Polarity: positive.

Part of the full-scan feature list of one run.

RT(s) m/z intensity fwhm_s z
95 454.985 3.3e1 5 -
96 810.952 3.6e1 6 -
96 248.951 3.1e1 11 -
96 413.960 8.6e1 11 -
96 436.140 4.8e1 12 -
96 694.036 3.9e1 6 -
96 412.958 3.4e1 7 -
97 1052.082 6.5e1 7 1
97 320.036 3.8e1 3 -
97 692.040 5.6e1 8 -
97 790.026 4.7e1 8 1
97 719.070 3.9e1 4 -
97 302.067 3.3e1 3 -
97 336.009 3.2e1 4 -
98 360.040 1.3e2 7 1
98 287.969 1.1e2 8 -
98 304.042 8.5e1 6 -
98 677.073 7.5e1 9 -
98 119.034 5.1e1 6 -
98 334.999 4.2e1 6 -
98 576.014 7.0e1 6 -
99 335.005 4.3e1 11 -
100 543.007 4.5e1 7 -
101 211.964 6.6e1 7 -
102 228.970 7.0e1 4 -
102 299.977 3.4e1 4 -
102 147.080 3.1e1 4 -
102 228.966 8.0e1 6 -
102 326.966 4.5e1 4 -
102 229.973 4.2e1 5 -
104 256.130 5.7e1 4 -
107 141.959 1.2e2 31 -
107 286.093 5.3e1 4 -
113 312.128 7.2e1 3 -
113 484.115 5.3e1 4 -
113 241.153 5.1e1 6 -
113 308.087 5.9e1 13 -
114 136.075 8.5e1 4 -
114 275.077 4.1e1 5 -
115 113.024 8.1e1 4 -
115 328.125 3.7e1 4 -
116 130.009 3.3e1 16 -
119 372.113 6.0e1 4 -
119 133.106 3.6e1 3 -
119 186.957 4.8e1 12 -
119 176.037 4.3e1 5 -
120 138.092 8.3e1 3 -
121 241.156 4.5e1 9 -
121 412.158 1.3e2 3 -
122 143.034 6.8e1 4 -
122 305.087 5.5e1 3 -
122 327.986 3.2e1 3 -
122 313.037 4.2e1 4 -
122 113.024 3.6e1 3 -
123 164.075 4.9e1 3 -
123 116.070 3.1e1 4 -
124 392.113 6.7e1 3 1
125 919.298 5.1e1 7 -
125 536.252 4.5e1 3 -
125 307.090 3.8e1 6 -
126 757.240 3.4e1 7 -
126 1225.393 3.2e1 7 -
127 375.113 6.2e1 2 -
127 613.190 5.8e1 5 1
127 1225.415 3.5e1 4 -
127 1063.331 3.3e1 4 -
128 113.964 1.2e2 29 1
128 130.009 3.2e1 7 -
130 158.003 7.7e1 27 -
130 130.968 7.7e1 27 -
130 128.952 6.1e1 17 -
130 186.959 5.5e1 11 -
130 102.014 3.4e1 23 -
131 286.092 1.1e2 3 -
132 590.029 1.1e2 6 -
133 785.068 4.2e1 4 -
133 721.076 1.1e2 3 -
133 1467.182 9.6e1 4 1
133 1466.187 6.3e1 4 -
133 316.083 4.8e1 7 -
133 1432.273 4.1e1 2 -
133 1200.133 3.7e1 2 -
133 1304.116 3.3e1 4 1
134 1788.329 9.9e1 3 1
134 1122.168 9.8e1 3 1
134 145.051 9.6e1 4 -
134 931.057 9.1e1 5 -
134 1093.122 8.5e1 4 -
134 587.196 8.4e1 3 1
134 1224.164 7.8e1 4 -
134 1866.269 7.6e1 3 1
134 1064.177 6.7e1 5 -
134 276.088 5.9e1 4 -
134 1601.288 5.4e1 3 -
134 456.153 5.1e1 5 -
134 1333.296 4.6e1 3 -
134 1044.201 4.5e1 3 -
134 1430.292 4.4e1 4 -
134 1706.338 4.3e1 3 -
134 933.063 3.9e1 4 -
